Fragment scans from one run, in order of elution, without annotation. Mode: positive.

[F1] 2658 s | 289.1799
272.209 / 8, 271.228 / 100, 269.261 / 9, 248.078 / 16, 247.173 / 29, 243.162 / 11, 229.121 / 15, 226.866 / 7, 225.276 / 10, 217.062 / 10, 187.162 / 15, 175.116 / 6, 173.108 / 7, 162.991 / 12, 155.010 / 6, 150.081 / 13, 137.000 / 7, 107.086 / 8, 97.094 / 15, 88.086 / 9

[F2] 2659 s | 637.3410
581.362 / 10, 431.183 / 100, 417.245 / 4, 375.127 / 33, 367.145 / 12, 311.276 / 5

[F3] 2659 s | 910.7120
766.480 / 7, 650.522 / 7, 628.536 / 13, 343.194 / 5, 284.022 / 16, 283.019 / 100, 265.007 / 4, 184.073 / 6

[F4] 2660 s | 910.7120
892.582 / 8, 766.470 / 8, 668.657 / 7, 650.558 / 100, 649.533 / 15, 628.625 / 15, 298.927 / 5, 284.059 / 7, 282.951 / 45

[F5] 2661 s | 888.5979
871.540 / 25, 870.844 / 76, 870.083 / 94, 864.364 / 32, 856.530 / 22, 844.843 / 50, 829.642 / 57, 803.503 / 42, 801.601 / 47, 737.574 / 23, 733.864 / 29, 726.669 / 82, 660.207 / 25, 652.834 / 21, 628.785 / 100, 627.713 / 28, 624.655 / 37, 601.556 / 22, 592.254 / 28, 575.812 / 22, 537.816 / 20, 409.008 / 29

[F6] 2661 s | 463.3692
463.375 / 71, 224.979 / 15, 151.028 / 25, 150.027 / 65, 149.023 / 100, 107.982 / 8, 97.990 / 9, 95.085 / 10

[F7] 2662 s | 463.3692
463.367 / 100, 446.268 / 22, 445.407 / 43, 433.106 / 4, 419.053 / 4, 405.380 / 5, 403.392 / 3, 351.067 / 5, 323.261 / 19, 322.254 / 14, 309.218 / 21, 308.252 / 20, 307.313 / 7, 305.238 / 22, 304.251 / 19, 295.163 / 6, 291.173 / 21, 290.214 / 25, 289.204 / 8, 167.078 / 3, 155.162 / 11, 141.079 / 27

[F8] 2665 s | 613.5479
596.940 / 16, 595.393 / 24, 557.331 / 19, 556.613 / 15, 467.498 / 15, 458.457 / 12, 327.301 / 100, 313.128 / 13, 309.247 / 20, 308.235 / 47, 289.353 / 28, 287.076 / 25, 271.248 / 43, 270.327 / 88, 205.245 / 26, 203.071 / 25, 193.165 / 13, 178.190 / 13, 177.140 / 14, 171.108 / 13, 163.190 / 27, 157.154 / 19

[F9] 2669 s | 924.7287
680.836 / 7, 664.444 / 19, 663.428 / 7, 638.264 / 12, 494.219 / 13, 384.188 / 23, 359.174 / 11, 358.170 / 100, 345.211 / 19, 339.287 / 12, 331.062 / 6, 330.662 / 5, 312.256 / 6, 298.986 / 12, 280.974 / 8, 184.073 / 39, 152.942 / 5, 107.057 / 5

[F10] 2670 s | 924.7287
906.657 / 31, 892.594 / 7, 865.833 / 15, 864.662 / 7, 839.769 / 9, 837.621 / 10, 823.369 / 6, 804.487 / 6, 780.461 / 7, 745.464 / 9, 705.527 / 7, 683.636 / 7, 682.522 / 100, 664.508 / 49, 663.636 / 22, 638.354 / 5, 620.091 / 9, 611.604 / 15, 582.243 / 10, 384.110 / 8, 358.088 / 49, 345.337 / 10

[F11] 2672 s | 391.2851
314.808 / 14, 285.286 / 100, 277.143 / 23, 261.131 / 30, 227.087 / 22, 196.072 / 24, 132.103 / 19, 87.975 / 10

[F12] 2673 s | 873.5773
864.537 / 24, 855.297 / 100, 846.241 / 18, 818.739 / 20, 813.640 / 26, 801.328 / 20, 798.452 / 23, 791.565 / 39, 772.990 / 44, 705.766 / 22, 691.301 / 20, 688.569 / 21, 632.547 / 21, 616.582 / 28, 613.621 / 73, 612.936 / 52, 611.841 / 30, 591.365 / 21, 587.392 / 36, 543.234 / 29, 516.412 / 23, 371.427 / 19

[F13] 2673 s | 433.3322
322.916 / 6, 320.919 / 6, 212.947 / 4, 210.950 / 33, 208.953 / 24, 98.984 / 100

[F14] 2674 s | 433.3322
323.923 / 11, 323.003 / 87, 321.950 / 7, 320.878 / 100, 318.967 / 17, 289.218 / 11, 275.247 / 6, 261.023 / 4, 210.951 / 22, 208.956 / 12

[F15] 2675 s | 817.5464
800.470 / 39, 799.401 / 86, 790.681 / 31, 781.429 / 30, 771.508 / 41, 759.640 / 25, 758.337 / 100, 756.728 / 65, 754.486 / 25, 743.897 / 44, 737.654 / 24, 728.702 / 34, 717.346 / 38, 651.980 / 62, 634.525 / 45, 595.065 / 26, 574.374 / 44, 553.378 / 60, 479.133 / 44, 466.343 / 24, 449.387 / 30, 378.286 / 46

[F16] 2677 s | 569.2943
513.232 / 14, 457.169 / 100, 401.107 / 19

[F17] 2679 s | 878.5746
861.818 / 10, 860.540 / 41, 847.526 / 15, 842.625 / 15, 822.609 / 14, 819.728 / 100, 818.486 / 25, 793.599 / 40, 791.537 / 14, 783.039 / 10, 706.477 / 8, 695.696 / 15, 693.408 / 8, 635.766 / 9, 622.542 / 11, 612.692 / 8, 594.473 / 11, 554.592 / 12, 521.272 / 11, 517.127 / 10, 345.090 / 9, 184.214 / 22

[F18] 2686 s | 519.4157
513.728 / 49, 510.903 / 76, 504.141 / 29, 503.106 / 52, 502.165 / 100, 501.271 / 93, 493.388 / 39, 461.444 / 66, 460.121 / 33, 459.279 / 82, 457.397 / 19, 453.010 / 29, 443.290 / 34, 419.685 / 26, 413.177 / 36, 393.385 / 28, 392.335 / 22, 376.273 / 43, 347.165 / 29, 279.161 / 27, 179.112 / 25, 112.982 / 20

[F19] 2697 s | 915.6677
898.693 / 7, 897.656 / 14, 830.918 / 5, 753.489 / 8, 673.539 / 9, 651.468 / 20, 649.337 / 5, 469.312 / 18, 286.923 / 100

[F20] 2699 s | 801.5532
784.653 / 23, 783.646 / 100, 742.659 / 60, 741.799 / 29, 726.277 / 23, 711.944 / 12, 680.504 / 13, 660.424 / 22, 658.961 / 12, 618.455 / 22, 603.773 / 14, 594.919 / 11, 563.359 / 13, 545.319 / 21, 489.410 / 18, 463.268 / 16, 462.222 / 14, 461.174 / 31, 306.166 / 13, 265.223 / 13, 219.142 / 48, 184.006 / 46

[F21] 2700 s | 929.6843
924.829 / 11, 912.457 / 9, 911.613 / 34, 893.046 / 11, 871.371 / 12, 870.622 / 13, 844.553 / 11, 788.391 / 9, 735.629 / 8, 688.601 / 12, 687.561 / 19, 667.662 / 15, 665.534 / 21, 650.819 / 8, 647.366 / 9, 606.366 / 8, 506.455 / 8, 505.393 / 8, 483.429 / 78, 472.135 / 8, 469.410 / 100, 287.037 / 23

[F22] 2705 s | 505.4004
497.318 / 11, 496.657 / 40, 488.568 / 100, 487.540 / 97, 476.822 / 12, 467.366 / 6, 459.440 / 16, 445.338 / 10, 443.376 / 17, 428.405 / 7, 423.155 / 21, 422.198 / 8, 420.886 / 9, 413.200 / 13, 406.176 / 7, 392.483 / 7, 379.209 / 12, 366.436 / 11, 359.415 / 11, 257.278 / 13, 193.102 / 8, 123.164 / 8

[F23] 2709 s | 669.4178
663.443 / 29, 654.499 / 100, 651.544 / 26, 650.933 / 38, 625.135 / 57, 620.883 / 16, 614.365 / 35, 613.424 / 79, 592.219 / 22, 589.633 / 31, 571.295 / 17, 568.082 / 33, 545.397 / 36, 466.303 / 47, 413.062 / 39, 385.207 / 28, 373.044 / 36, 345.285 / 38, 311.286 / 40, 296.093 / 23, 276.913 / 16, 214.192 / 14

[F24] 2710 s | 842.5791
824.766 / 48, 806.661 / 14, 802.572 / 11, 801.832 / 16, 783.428 / 62, 782.428 / 16, 755.661 / 15, 744.542 / 10, 740.579 / 16, 728.197 / 30, 714.092 / 11, 701.676 / 16, 659.548 / 100, 654.315 / 11, 586.331 / 31, 578.331 / 14, 518.673 / 17, 514.203 / 12, 395.287 / 10, 322.091 / 35, 305.884 / 12, 184.095 / 13

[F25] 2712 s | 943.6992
926.732 / 9, 925.728 / 20, 907.569 / 7, 883.542 / 15, 869.358 / 5, 781.414 / 6, 769.515 / 4, 684.618 / 5, 683.490 / 21, 680.493 / 7, 679.396 / 7, 659.525 / 5, 644.585 / 4, 631.348 / 8, 605.279 / 6, 539.424 / 5, 483.388 / 100, 286.938 / 15

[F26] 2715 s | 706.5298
689.078 / 45, 687.748 / 12, 665.428 / 10, 662.641 / 16, 651.233 / 15, 627.703 / 12, 626.293 / 21, 598.978 / 22, 588.629 / 19, 580.679 / 15, 577.180 / 17, 519.373 / 10, 488.292 / 8, 483.308 / 7, 478.305 / 9, 467.009 / 10, 451.275 / 53, 421.485 / 11, 343.874 / 7, 187.038 / 9, 185.096 / 29, 184.031 / 100

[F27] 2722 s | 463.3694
463.374 / 83, 442.854 / 8, 427.860 / 10, 427.519 / 7, 404.467 / 9, 332.957 / 8, 297.207 / 7, 267.985 / 8, 151.027 / 26, 150.027 / 66, 149.023 / 100, 136.972 / 26, 98.862 / 8, 94.069 / 8

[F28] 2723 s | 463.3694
446.307 / 12, 445.499 / 83, 421.117 / 12, 407.136 / 11, 351.271 / 47, 333.242 / 19, 323.309 / 8, 322.266 / 18, 309.141 / 43, 308.218 / 27, 305.153 / 68, 304.186 / 72, 303.319 / 39, 295.116 / 12, 291.192 / 100, 290.208 / 75, 289.121 / 29, 157.155 / 8, 155.102 / 52, 143.103 / 16, 142.157 / 34, 141.075 / 47

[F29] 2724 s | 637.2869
619.395 / 6, 593.438 / 5, 582.307 / 13, 581.269 / 100, 526.242 / 6, 525.172 / 9, 470.014 / 4, 450.154 / 80, 449.150 / 55, 394.109 / 8, 393.099 / 25, 370.157 / 18, 369.194 / 13, 338.016 / 4, 329.087 / 6, 314.118 / 6, 313.110 / 4, 312.171 / 5, 311.090 / 5, 307.359 / 5, 295.212 / 6, 279.180 / 5

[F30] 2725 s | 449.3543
433.144 / 9, 432.265 / 12, 431.331 / 35, 405.261 / 5, 393.171 / 40, 390.892 / 8, 375.401 / 7, 369.228 / 9, 364.736 / 7, 361.318 / 5, 325.310 / 9, 309.134 / 24, 291.141 / 100, 290.168 / 94, 289.116 / 34, 151.049 / 10, 150.057 / 10, 149.152 / 8, 143.093 / 11, 142.132 / 32, 141.064 / 57, 99.130 / 5

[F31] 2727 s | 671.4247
655.274 / 33, 654.307 / 22, 653.584 / 100, 643.480 / 20, 640.359 / 23, 633.427 / 52, 627.279 / 31, 614.471 / 17, 612.933 / 61, 585.285 / 18, 534.074 / 5, 524.369 / 36, 510.130 / 18, 453.530 / 38, 392.028 / 49, 357.113 / 18, 184.012 / 31, 177.074 / 9

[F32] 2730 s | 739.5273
683.703 / 5, 641.503 / 5, 604.673 / 18, 603.574 / 100, 529.576 / 8, 475.429 / 35, 457.304 / 28, 419.321 / 27, 402.306 / 5, 401.266 / 30, 339.302 / 5, 323.368 / 4, 321.260 / 24, 304.299 / 5, 303.244 / 62, 285.246 / 17, 266.253 / 6, 265.232 / 69, 247.210 / 14, 211.056 / 23, 191.136 / 4, 154.975 / 11

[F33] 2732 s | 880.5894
863.178 / 9, 862.337 / 12, 821.740 / 26, 793.610 / 9, 751.845 / 4, 625.375 / 6, 463.355 / 6, 437.351 / 5, 305.029 / 7, 286.963 / 100

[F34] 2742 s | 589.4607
572.311 / 31, 571.554 / 100, 570.860 / 66, 559.207 / 22, 550.236 / 13, 545.549 / 14, 544.697 / 14, 543.564 / 31, 531.502 / 67, 529.091 / 41, 527.637 / 19, 515.546 / 34, 339.351 / 43, 322.363 / 13, 313.227 / 35, 307.305 / 12, 305.327 / 13, 292.273 / 14, 265.303 / 22, 257.304 / 20, 251.246 / 35, 149.149 / 15

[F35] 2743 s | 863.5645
845.521 / 100, 833.805 / 38, 830.396 / 17, 805.559 / 39, 804.585 / 31, 803.691 / 72, 789.437 / 29, 781.721 / 23, 778.662 / 26, 776.744 / 42, 765.525 / 20, 752.797 / 34, 743.639 / 34, 720.888 / 18, 719.394 / 22, 664.447 / 39, 581.426 / 33, 527.425 / 19, 525.174 / 24, 499.124 / 16, 478.309 / 19, 402.953 / 16

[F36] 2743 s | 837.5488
693.451 / 9, 580.740 / 9, 569.458 / 20, 489.365 / 7, 476.132 / 8, 398.664 / 6, 345.184 / 9, 339.291 / 17, 231.989 / 5, 220.852 / 6, 185.077 / 9, 184.073 / 100, 146.981 / 14, 107.106 / 6, 94.039 / 6

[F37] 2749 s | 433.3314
322.916 / 4, 320.919 / 6, 210.950 / 30, 208.953 / 24, 98.984 / 100

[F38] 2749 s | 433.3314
416.499 / 6, 415.449 / 14, 324.022 / 6, 322.974 / 57, 322.091 / 10, 320.928 / 100, 318.983 / 8, 289.152 / 13, 275.108 / 5, 210.796 / 5, 208.832 / 5, 141.051 / 7

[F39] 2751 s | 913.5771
895.643 / 16, 877.483 / 5, 875.715 / 5, 853.816 / 5, 828.675 / 6, 772.155 / 6, 751.548 / 4, 730.573 / 7, 671.687 / 4, 653.629 / 100, 652.770 / 11, 651.464 / 13, 371.456 / 8, 299.025 / 7

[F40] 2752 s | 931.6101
913.655 / 12, 895.554 / 12, 769.457 / 8, 667.626 / 7, 649.459 / 6, 470.516 / 4, 286.976 / 100

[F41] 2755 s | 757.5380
359.026 / 4, 339.289 / 12, 299.061 / 8, 281.050 / 7, 186.077 / 11, 185.077 / 15, 184.073 / 100, 155.010 / 8, 149.045 / 7

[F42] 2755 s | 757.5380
749.604 / 24, 739.468 / 70, 738.814 / 23, 721.805 / 31, 709.473 / 19, 700.474 / 19, 699.528 / 47, 698.420 / 38, 697.587 / 71, 683.768 / 18, 675.486 / 12, 662.708 / 10, 660.755 / 13, 659.584 / 44, 575.500 / 14, 436.209 / 12, 419.359 / 18, 339.270 / 25, 207.944 / 14, 186.023 / 11, 185.033 / 26, 184.053 / 100

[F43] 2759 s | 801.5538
791.793 / 26, 783.820 / 100, 765.530 / 11, 759.125 / 9, 745.293 / 37, 742.676 / 63, 717.536 / 23, 677.691 / 10, 661.101 / 19, 660.466 / 33, 645.538 / 10, 603.947 / 22, 561.533 / 18, 518.208 / 23, 488.593 / 8, 461.442 / 16, 460.479 / 20, 442.255 / 17, 441.503 / 19, 422.376 / 9, 364.157 / 10, 183.852 / 17

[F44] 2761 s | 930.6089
912.748 / 48, 912.027 / 13, 894.684 / 15, 886.805 / 10, 870.125 / 13, 845.596 / 12, 843.465 / 10, 841.596 / 10, 768.541 / 19, 688.488 / 10, 687.645 / 9, 670.773 / 8, 668.506 / 12, 667.488 / 32, 648.306 / 10, 603.535 / 8, 591.300 / 16, 484.361 / 27, 483.524 / 24, 470.425 / 34, 469.404 / 18, 286.963 / 100

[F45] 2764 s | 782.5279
764.791 / 24, 747.821 / 10, 726.095 / 6, 723.676 / 100, 722.365 / 25, 684.593 / 23, 681.766 / 16, 668.564 / 11, 584.366 / 8, 583.552 / 30, 502.306 / 15, 501.218 / 8, 491.538 / 17, 483.116 / 6, 425.511 / 10, 411.245 / 8, 260.113 / 5, 208.033 / 7, 185.124 / 8, 184.061 / 42, 166.115 / 5

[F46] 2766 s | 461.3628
321.319 / 21, 307.169 / 33, 303.106 / 92, 289.111 / 100, 155.096 / 58, 149.066 / 7, 141.112 / 59, 113.144 / 6, 99.065 / 24, 85.110 / 13

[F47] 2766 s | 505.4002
497.351 / 22, 489.160 / 33, 488.429 / 41, 487.536 / 100, 471.151 / 7, 469.392 / 7, 464.048 / 21, 461.502 / 10, 459.419 / 14, 456.453 / 7, 448.680 / 8, 445.774 / 17, 444.874 / 16, 425.677 / 8, 412.104 / 11, 410.228 / 7, 407.174 / 12, 351.343 / 13, 340.321 / 18, 321.163 / 13, 299.201 / 10, 253.183 / 26

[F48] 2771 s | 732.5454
716.233 / 8, 715.535 / 14, 714.615 / 7, 705.360 / 6, 689.208 / 9, 676.196 / 7, 673.485 / 12, 647.442 / 8, 645.675 / 8, 601.502 / 13, 587.542 / 20, 563.072 / 12, 503.357 / 5, 477.450 / 6, 471.146 / 6, 452.370 / 6, 435.344 / 5, 429.207 / 6, 283.340 / 6, 232.158 / 6, 184.992 / 32, 184.072 / 100

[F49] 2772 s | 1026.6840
1008.693 / 100, 1007.681 / 8, 907.617 / 8, 864.659 / 9, 846.642 / 5, 522.597 / 12, 521.554 / 13, 520.640 / 7

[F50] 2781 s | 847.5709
832.502 / 40, 829.748 / 100, 825.391 / 29, 811.893 / 34, 804.360 / 36, 791.658 / 43, 788.519 / 40, 787.644 / 48, 745.431 / 48, 700.523 / 34, 662.386 / 45, 623.733 / 27, 565.397 / 94, 561.498 / 29, 522.543 / 37, 509.285 / 33, 507.295 / 31, 505.470 / 52, 490.220 / 31, 463.365 / 33, 441.280 / 37, 272.819 / 27

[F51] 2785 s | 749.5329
732.551 / 45, 731.855 / 20, 714.674 / 14, 699.655 / 16, 692.449 / 16, 691.515 / 83, 690.481 / 38, 654.516 / 17, 634.710 / 15, 609.514 / 21, 599.477 / 16, 577.650 / 72, 567.540 / 17, 532.137 / 21, 496.349 / 22, 477.531 / 17, 452.547 / 22, 443.201 / 18, 435.861 / 14, 356.170 / 20, 353.116 / 17, 184.079 / 100

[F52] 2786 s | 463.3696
454.861 / 12, 446.284 / 26, 445.352 / 63, 435.452 / 7, 427.438 / 12, 403.301 / 9, 351.156 / 7, 323.279 / 10, 322.378 / 6, 309.230 / 10, 308.277 / 23, 305.152 / 79, 304.175 / 85, 303.167 / 33, 295.129 / 13, 291.233 / 100, 290.109 / 68, 289.247 / 28, 156.158 / 47, 149.025 / 9, 142.109 / 41, 113.129 / 6

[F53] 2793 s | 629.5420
629.551 / 7, 343.284 / 60, 342.301 / 100, 341.322 / 48, 270.197 / 6

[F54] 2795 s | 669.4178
653.788 / 20, 651.556 / 32, 639.416 / 8, 633.598 / 7, 626.614 / 14, 613.285 / 25, 612.549 / 13, 611.360 / 100, 582.235 / 8, 575.325 / 26, 571.624 / 13, 557.557 / 10, 423.291 / 8, 412.262 / 17, 388.288 / 7, 358.264 / 10, 349.123 / 7, 327.282 / 7, 309.066 / 9, 307.270 / 8, 280.298 / 9, 227.193 / 22

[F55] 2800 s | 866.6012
848.841 / 35, 848.203 / 100, 830.551 / 14, 823.563 / 18, 810.669 / 13, 792.529 / 36, 768.495 / 42, 765.770 / 51, 683.700 / 14, 679.584 / 27, 648.361 / 22, 621.562 / 17, 609.650 / 30, 549.369 / 13, 546.464 / 14, 508.620 / 21, 501.440 / 18, 450.479 / 12, 437.436 / 21, 430.273 / 14, 325.394 / 15, 258.032 / 34

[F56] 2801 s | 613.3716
557.308 / 10, 501.246 / 100, 500.243 / 47, 499.241 / 5, 445.183 / 21, 444.180 / 17

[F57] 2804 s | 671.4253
662.884 / 58, 658.630 / 10, 654.418 / 60, 653.498 / 100, 636.739 / 11, 635.486 / 39, 617.525 / 10, 613.533 / 96, 612.416 / 62, 611.436 / 40, 597.533 / 13, 467.506 / 11, 442.211 / 12, 400.263 / 9, 355.271 / 11, 341.174 / 10, 314.338 / 11, 311.110 / 11, 298.903 / 17, 293.016 / 18, 265.174 / 9, 235.257 / 10

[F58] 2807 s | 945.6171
928.691 / 7, 927.802 / 50, 927.078 / 24, 857.784 / 8, 703.582 / 24, 686.942 / 8, 685.447 / 17, 655.818 / 6, 642.643 / 8, 641.339 / 100, 640.309 / 24, 627.576 / 46, 605.398 / 8, 604.379 / 7, 592.555 / 10, 579.537 / 8, 567.363 / 6, 552.424 / 8, 484.500 / 9, 363.280 / 34, 341.267 / 12, 319.180 / 30

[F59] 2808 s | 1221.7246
1203.998 / 100, 1194.722 / 12, 1191.738 / 10, 1172.579 / 12, 1065.172 / 27, 856.095 / 5, 677.391 / 20, 654.458 / 25, 611.599 / 34

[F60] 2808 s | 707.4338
186.077 / 13, 185.077 / 25, 184.073 / 100, 125.000 / 4, 97.076 / 38

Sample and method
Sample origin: Homo sapiens
Acquired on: LTQ Orbitrap Velos
Preparation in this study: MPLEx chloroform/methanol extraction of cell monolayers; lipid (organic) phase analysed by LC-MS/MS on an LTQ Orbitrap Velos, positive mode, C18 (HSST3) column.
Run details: strain: Calu-3; extract: MPLEx chloroform/methanol, organic phase (lipids); material: cultured lung cells, lipid extract; treatment: pandemic H1N1 influenza virus (Cal04); time: 7 h; method: lipidomics LC-MS/MS, positive mode, C18 column, LTQ Orbitrap Velos
Project: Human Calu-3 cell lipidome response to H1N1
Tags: omics, lipidomics, H7N9
MassIVE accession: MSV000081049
